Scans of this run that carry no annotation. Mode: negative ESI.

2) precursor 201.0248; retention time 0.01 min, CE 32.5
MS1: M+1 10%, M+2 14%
201.0245  1525; 158.8919  1233; 157.0344  780; 99.9243  464; 59.0123  9999

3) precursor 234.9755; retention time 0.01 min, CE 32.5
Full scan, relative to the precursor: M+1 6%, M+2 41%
207.9513  420; 148.9374  488; 59.0123  9999

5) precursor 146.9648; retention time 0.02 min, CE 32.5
61.9869  9999

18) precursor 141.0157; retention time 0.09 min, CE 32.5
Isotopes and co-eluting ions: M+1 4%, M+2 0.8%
59.0123  9999

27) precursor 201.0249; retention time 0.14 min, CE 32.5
201.0250  1615; 159.0139  443; 158.8919  1351; 157.0347  810; 59.0123  9999

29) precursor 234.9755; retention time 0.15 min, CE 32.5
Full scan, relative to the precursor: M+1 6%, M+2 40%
207.9516  704; 59.0124  9999

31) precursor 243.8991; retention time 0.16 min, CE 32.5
243.8991  1339; 197.9062  3879; 151.9129  581; 61.9869  9999

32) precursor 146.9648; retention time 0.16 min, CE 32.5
61.9869  9999

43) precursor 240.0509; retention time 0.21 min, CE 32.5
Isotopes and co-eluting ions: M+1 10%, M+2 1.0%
128.0340  998; 110.0233  9999

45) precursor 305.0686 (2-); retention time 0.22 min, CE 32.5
272.0886  3913; 254.0780  1360; 253.0469  2080; 225.0513  1904; 210.0882  2340; 181.0611  1100; 179.0452  2749; 165.0656  1209; 160.0067  1442; 143.0451  9999; 128.0340  9491; 99.0549  1615; 92.1002  1143; 74.0232  2966

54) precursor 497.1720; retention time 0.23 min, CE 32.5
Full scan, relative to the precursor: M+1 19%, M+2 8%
497.1716  404; 237.0910  9999

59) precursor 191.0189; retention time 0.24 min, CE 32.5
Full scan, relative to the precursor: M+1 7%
191.0188  1317; 129.0180  632; 111.0074  9999; 87.0073  4201; 85.0280  2561; 57.0331  509

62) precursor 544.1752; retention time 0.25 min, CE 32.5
313.1180  1109; 306.0767  1446; 238.0943  2135; 237.0906  9296; 215.8587  1153; 165.0987  991; 113.9885  1009; 96.1056  1009; 94.9235  2546; 92.9265  9999; 92.1008  2075; 91.9964  1003

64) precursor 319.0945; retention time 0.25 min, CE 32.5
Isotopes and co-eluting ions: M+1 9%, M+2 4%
237.0910  9999; 94.9236  787

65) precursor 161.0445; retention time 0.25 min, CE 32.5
161.0443  2949; 131.0336  658; 113.0228  843; 101.0229  3391; 99.0437  9999; 95.0125  560; 85.0280  2680; 83.0123  515; 78.9576  892; 73.0279  741; 71.0123  2876; 59.0124  3755; 57.0331  9169

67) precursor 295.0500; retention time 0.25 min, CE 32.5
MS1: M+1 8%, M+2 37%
295.0500  934; 237.0911  9999

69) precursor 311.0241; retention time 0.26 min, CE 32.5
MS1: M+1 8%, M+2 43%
237.0910  9999; 94.9236  1188; 92.9266  444

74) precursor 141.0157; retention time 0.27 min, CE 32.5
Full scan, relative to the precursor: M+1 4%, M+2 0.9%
59.0123  9999

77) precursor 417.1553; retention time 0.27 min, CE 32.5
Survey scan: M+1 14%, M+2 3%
237.0910  9999; 171.0262  436; 94.9236  582; 89.0229  800

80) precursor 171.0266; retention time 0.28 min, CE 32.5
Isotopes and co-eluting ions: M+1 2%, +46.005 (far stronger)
96.9681  724; 89.0229  9999; 78.9575  2318

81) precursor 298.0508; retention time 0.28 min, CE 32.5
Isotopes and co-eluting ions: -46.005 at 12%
298.0496  1509; 240.0919  920; 238.0941  9999; 118.0498  1445; 117.9748  1506; 116.9710  1456; 92.1003  475; 78.9575  558; 74.0231  973; 59.0124  569

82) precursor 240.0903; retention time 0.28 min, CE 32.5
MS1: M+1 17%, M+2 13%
240.0897  9999; 224.0291  452; 147.8997  241; 142.0189  576; 141.0151  501; 128.0332  245; 110.0233  1935; 89.0227  415; 81.9515  1263; 72.0153  247; 71.0123  317; 60.0157  1553; 59.0123  3776

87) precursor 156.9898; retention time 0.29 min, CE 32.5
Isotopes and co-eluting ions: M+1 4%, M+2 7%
59.0123  9999

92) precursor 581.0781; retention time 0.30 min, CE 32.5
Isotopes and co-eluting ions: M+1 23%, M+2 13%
319.0948  1980; 237.0910  9999; 141.0157  1276; 59.0124  433

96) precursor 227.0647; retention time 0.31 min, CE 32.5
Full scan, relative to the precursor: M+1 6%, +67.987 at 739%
145.0968  3498; 145.0607  9999; 128.0342  831; 127.0500  1940

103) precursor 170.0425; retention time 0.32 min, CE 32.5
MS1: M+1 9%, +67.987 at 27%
88.0389  9999; 59.0123  632

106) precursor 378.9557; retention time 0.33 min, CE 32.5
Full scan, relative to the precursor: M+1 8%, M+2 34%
237.0911  637; 141.0162  1068; 116.9711  9999; 59.0124  993

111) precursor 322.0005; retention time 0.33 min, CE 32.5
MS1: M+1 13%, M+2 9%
314.8801  1229; 310.3517  1107; 240.0899  1471; 237.0908  2627; 142.0191  5639; 141.0155  5336; 60.0158  3791; 59.0124  9999; 51.9404  954

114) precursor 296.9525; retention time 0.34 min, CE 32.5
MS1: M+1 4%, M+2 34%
239.0875  1297; 237.0910  8344; 116.9711  9999; 92.9264  1520; 78.9577  590; 59.0124  1537

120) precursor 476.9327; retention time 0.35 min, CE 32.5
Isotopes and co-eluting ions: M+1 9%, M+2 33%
332.9018  776; 237.0911  3176; 210.2171  735; 198.8909  1044; 141.0158  1533; 116.9710  9999; 92.9267  826; 92.1001  1268; 78.0734  562

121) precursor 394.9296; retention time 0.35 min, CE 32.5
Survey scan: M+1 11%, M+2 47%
373.1202  550; 366.3138  585; 252.2014  549; 237.0913  771; 141.0158  1583; 116.9711  9999; 114.0894  570; 93.8972  461; 92.9258  508; 92.1004  1262; 79.0949  528; 59.0124  1656

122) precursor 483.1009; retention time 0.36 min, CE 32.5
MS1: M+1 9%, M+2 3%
319.0952  911; 275.0423  478; 237.0912  9999; 92.0998  530; 59.0123  526

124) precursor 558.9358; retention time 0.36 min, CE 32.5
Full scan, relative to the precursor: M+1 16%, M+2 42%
237.0911  3064; 167.0774  1036; 141.0156  3291; 116.9711  9999; 59.0121  875; 57.9918  800

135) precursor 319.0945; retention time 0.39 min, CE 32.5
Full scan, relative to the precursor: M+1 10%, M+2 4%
237.0909  9999

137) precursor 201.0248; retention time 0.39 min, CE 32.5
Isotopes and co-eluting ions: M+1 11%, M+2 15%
201.0249  1628; 158.8920  820; 157.0346  844; 118.9682  1531; 89.0231  478; 78.9576  3186; 59.0124  9999

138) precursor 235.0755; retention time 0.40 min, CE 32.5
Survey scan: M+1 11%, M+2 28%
235.0754  8251; 207.9517  1166; 205.0643  3020; 190.0410  3642; 148.9379  428; 94.9233  547; 92.9266  2114; 79.9559  1726; 59.0123  9999

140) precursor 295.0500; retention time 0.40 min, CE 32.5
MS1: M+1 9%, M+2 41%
295.0499  626; 237.0910  9999

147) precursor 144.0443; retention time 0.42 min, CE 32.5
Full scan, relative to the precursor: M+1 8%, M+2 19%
144.0443  9999; 92.1028  76; 61.9868  884; 61.0166  58; 59.0125  104

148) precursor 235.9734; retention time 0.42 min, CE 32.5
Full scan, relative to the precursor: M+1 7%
191.9835  437; 154.0110  478; 59.0124  9999

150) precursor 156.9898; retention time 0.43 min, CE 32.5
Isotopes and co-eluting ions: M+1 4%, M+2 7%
59.0124  9999

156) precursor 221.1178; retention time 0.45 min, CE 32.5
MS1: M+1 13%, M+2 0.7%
221.1177  9999; 177.1274  1554; 149.0959  1555; 59.0123  5458

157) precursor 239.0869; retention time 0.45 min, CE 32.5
239.0870  9999; 223.0276  5703; 141.0157  1869; 107.0342  316; 91.0208  335; 81.9517  1623; 59.0124  7485

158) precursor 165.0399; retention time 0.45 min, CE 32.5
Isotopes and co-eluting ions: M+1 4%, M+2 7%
165.0398  1857; 149.0084  9999; 91.0206  509; 74.9893  686

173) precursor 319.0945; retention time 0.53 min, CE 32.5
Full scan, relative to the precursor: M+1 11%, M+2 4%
237.1152  579; 237.0910  9999

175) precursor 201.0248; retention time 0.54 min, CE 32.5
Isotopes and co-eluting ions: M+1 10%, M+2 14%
201.0249  1330; 158.8919  810; 157.0342  693; 78.9576  511; 59.0123  9999

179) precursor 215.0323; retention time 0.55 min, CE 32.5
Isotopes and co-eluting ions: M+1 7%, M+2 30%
212.8290  2497; 190.7887  2210; 188.0978  3335; 182.8591  9999; 163.9176  2267; 147.0477  5727; 67.0816  2043; 59.0124  2356

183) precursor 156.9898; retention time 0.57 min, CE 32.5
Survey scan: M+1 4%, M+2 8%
59.0123  9999

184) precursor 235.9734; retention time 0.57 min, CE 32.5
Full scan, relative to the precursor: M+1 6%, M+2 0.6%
191.9831  679; 59.0124  9999

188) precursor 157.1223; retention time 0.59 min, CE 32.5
157.1223  2697; 59.0123  9999

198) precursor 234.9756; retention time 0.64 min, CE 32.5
207.9514  524; 205.0647  856; 190.0414  612; 59.0123  9999

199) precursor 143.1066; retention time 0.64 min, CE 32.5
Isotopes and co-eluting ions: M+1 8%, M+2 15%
143.1066  9999; 125.0594  321; 115.9193  389; 99.8596  140; 99.0801  454; 97.0644  193; 85.0029  2861; 83.0487  235; 61.0166  715; 59.0123  1170

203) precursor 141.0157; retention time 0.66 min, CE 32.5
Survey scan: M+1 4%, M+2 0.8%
59.0123  9999

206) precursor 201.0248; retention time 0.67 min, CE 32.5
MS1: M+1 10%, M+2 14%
201.0246  1374; 158.8920  773; 157.0342  732; 59.0124  9999

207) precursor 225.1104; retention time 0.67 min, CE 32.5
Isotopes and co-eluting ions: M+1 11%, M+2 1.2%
143.1066  9999; 59.0124  1946

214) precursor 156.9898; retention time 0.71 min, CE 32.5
59.0124  9999

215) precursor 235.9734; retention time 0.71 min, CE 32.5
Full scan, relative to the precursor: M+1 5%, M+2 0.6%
191.9831  519; 59.0124  9999

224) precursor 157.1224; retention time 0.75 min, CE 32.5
157.1223  5239; 113.0957  510; 59.0124  9999

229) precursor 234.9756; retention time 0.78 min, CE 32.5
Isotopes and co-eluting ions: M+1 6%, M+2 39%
207.9516  542; 190.0409  689; 59.0124  9999

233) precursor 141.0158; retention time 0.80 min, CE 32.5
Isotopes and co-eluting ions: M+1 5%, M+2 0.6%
59.0124  9999

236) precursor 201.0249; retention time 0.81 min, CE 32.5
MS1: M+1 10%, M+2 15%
201.0247  1636; 158.8922  556; 157.0343  608; 59.0123  9999

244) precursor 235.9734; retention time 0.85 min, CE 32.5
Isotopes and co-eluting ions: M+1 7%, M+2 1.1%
191.9831  782; 59.0124  9999

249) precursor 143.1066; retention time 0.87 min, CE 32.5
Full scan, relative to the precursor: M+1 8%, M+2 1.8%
143.1065  9999; 125.0958  88; 125.0597  71; 115.9192  142; 99.0801  104; 85.0028  994; 83.0488  64; 71.0488  90; 61.0164  117; 59.0123  294; 57.9920  96; 57.0330  53

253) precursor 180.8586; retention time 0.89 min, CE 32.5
180.8582  9999; 163.0600  261; 123.0550  325; 113.9093  214; 101.0230  1391; 89.0228  1106; 85.0284  305; 83.0237  704; 79.0286  280; 71.0122  1203; 59.0124  1382; 56.0251  187

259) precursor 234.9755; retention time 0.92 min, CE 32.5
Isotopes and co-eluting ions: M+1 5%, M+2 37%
207.9514  404; 205.0648  438; 59.0124  9999

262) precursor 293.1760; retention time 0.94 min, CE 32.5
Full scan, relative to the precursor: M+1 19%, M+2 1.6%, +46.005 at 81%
293.1767  4653; 282.7726  705; 249.1866  1579; 236.1050  7084; 221.1539  9999; 220.1463  4148; 193.1592  3054; 192.1146  2174; 95.0860  738; 71.0123  1022; 59.0123  869; 56.0870  634

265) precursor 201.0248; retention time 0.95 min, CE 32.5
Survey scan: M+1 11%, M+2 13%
201.0248  1709; 158.8916  628; 157.0341  912; 59.0124  9999

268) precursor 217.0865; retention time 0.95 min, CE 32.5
217.0864  9999; 184.8575  302; 174.9915  2220; 173.0965  1467; 59.0123  6127

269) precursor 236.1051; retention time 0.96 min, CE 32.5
236.1050  3742; 218.0947  416; 208.9498  417; 192.1146  1434; 191.9832  518; 177.0914  432; 59.0124  9999

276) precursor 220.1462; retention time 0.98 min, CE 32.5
220.1463  9999; 205.1227  817; 126.0717  222; 109.1474  175; 99.9941  173; 73.0273  219; 61.9869  217

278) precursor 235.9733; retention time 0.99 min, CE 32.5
218.0949  1034; 192.1146  3564; 191.9828  742; 177.0914  1498; 59.0123  9999

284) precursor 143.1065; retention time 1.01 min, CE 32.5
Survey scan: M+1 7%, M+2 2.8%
143.1065  9999; 125.0592  174; 115.9193  320; 99.0801  143; 85.0277  79; 85.0028  1819; 83.0489  169; 82.1117  80; 71.0487  205; 59.0122  330; 57.9919  111; 57.0330  74

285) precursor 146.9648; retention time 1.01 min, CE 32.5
61.9869  9999

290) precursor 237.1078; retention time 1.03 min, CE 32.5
207.0800  524; 193.1192  452; 193.0643  578; 106.9796  1381; 80.9637  616; 79.9558  9999; 59.0123  4747

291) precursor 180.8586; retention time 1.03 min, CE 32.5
180.8582  9999; 123.0547  470; 101.0231  1111; 89.0229  1263; 85.0281  308; 83.0236  771; 80.0196  182; 72.1061  208; 71.0124  1318; 59.0124  1366

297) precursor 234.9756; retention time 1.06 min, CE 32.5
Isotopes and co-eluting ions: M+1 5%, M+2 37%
207.9520  457; 205.0641  619; 190.0406  424; 59.0123  9999

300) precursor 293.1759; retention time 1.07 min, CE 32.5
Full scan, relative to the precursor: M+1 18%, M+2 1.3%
293.1763  418; 236.1051  7826; 221.1541  9999; 220.1463  4069; 193.1593  984; 192.1147  524; 71.0123  592

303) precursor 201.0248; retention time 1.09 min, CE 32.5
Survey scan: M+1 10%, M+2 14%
201.0249  1335; 157.0348  884; 59.0124  9999

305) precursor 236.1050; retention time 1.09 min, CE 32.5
236.1047  465; 208.9499  413; 191.9833  669; 59.0124  9999

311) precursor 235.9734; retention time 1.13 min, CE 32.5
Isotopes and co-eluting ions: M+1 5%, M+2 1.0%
208.9496  519; 191.9832  547; 59.0124  9999

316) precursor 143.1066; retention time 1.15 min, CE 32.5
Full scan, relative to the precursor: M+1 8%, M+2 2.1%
143.1065  9999; 125.0598  120; 115.9192  331; 99.0800  388; 97.0644  109; 85.0028  2436; 83.0486  260; 71.0484  125; 61.0165  161; 59.0124  577

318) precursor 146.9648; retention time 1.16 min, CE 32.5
61.9869  9999

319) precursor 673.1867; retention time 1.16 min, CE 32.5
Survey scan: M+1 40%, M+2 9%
601.1671  9999; 314.0146  1974; 300.2204  2181; 232.1433  2092; 93.9491  1880; 93.0788  2252; 54.0670  1667; 51.8937  1682

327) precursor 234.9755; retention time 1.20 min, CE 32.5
207.9513  661; 148.9381  413; 59.0124  9999

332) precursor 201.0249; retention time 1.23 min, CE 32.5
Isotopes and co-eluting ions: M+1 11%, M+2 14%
201.0248  1373; 157.0347  783; 59.0123  9999

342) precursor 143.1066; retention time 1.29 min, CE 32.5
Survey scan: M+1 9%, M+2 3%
143.1065  9999; 130.9910  117; 125.0594  230; 115.9194  481; 99.0801  419; 97.0640  184; 92.1001  121; 85.0029  2474; 83.0490  139; 71.0486  209; 61.0164  149; 59.0123  513

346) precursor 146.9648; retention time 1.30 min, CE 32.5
61.9869  9999

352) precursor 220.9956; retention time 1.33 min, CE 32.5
195.1382  9096; 167.0712  633; 166.0624  9999; 151.0384  804

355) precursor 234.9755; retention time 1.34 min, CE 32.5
207.9518  605; 59.0124  9999

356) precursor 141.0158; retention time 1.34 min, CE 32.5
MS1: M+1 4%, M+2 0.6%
59.0123  9999

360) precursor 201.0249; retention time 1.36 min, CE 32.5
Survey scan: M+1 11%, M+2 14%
201.0249  1732; 157.0345  937; 59.0123  9999

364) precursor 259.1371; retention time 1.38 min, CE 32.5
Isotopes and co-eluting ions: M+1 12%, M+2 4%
179.8896  4013; 160.0663  4650; 106.9113  4270; 94.8555  4016; 59.0123  9999

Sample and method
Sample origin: Homo sapiens
MS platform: Thermo Q Exactive Orbitrap
Study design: Human CD34+ derived erythroid cells were CRISPR edited to delete GLUT1 (SLC2A1) or given a non-targeting guide, then differentiated into reticulocytes. Metabolomics and lipidomics were run to find metabolic changes from GLUT1 absence.
Material: cultured CD34+-derived reticulocytes
Method: lipidomics, negative mode
Extract: MeOH:MeCN:H2O (5:3:2)
Project: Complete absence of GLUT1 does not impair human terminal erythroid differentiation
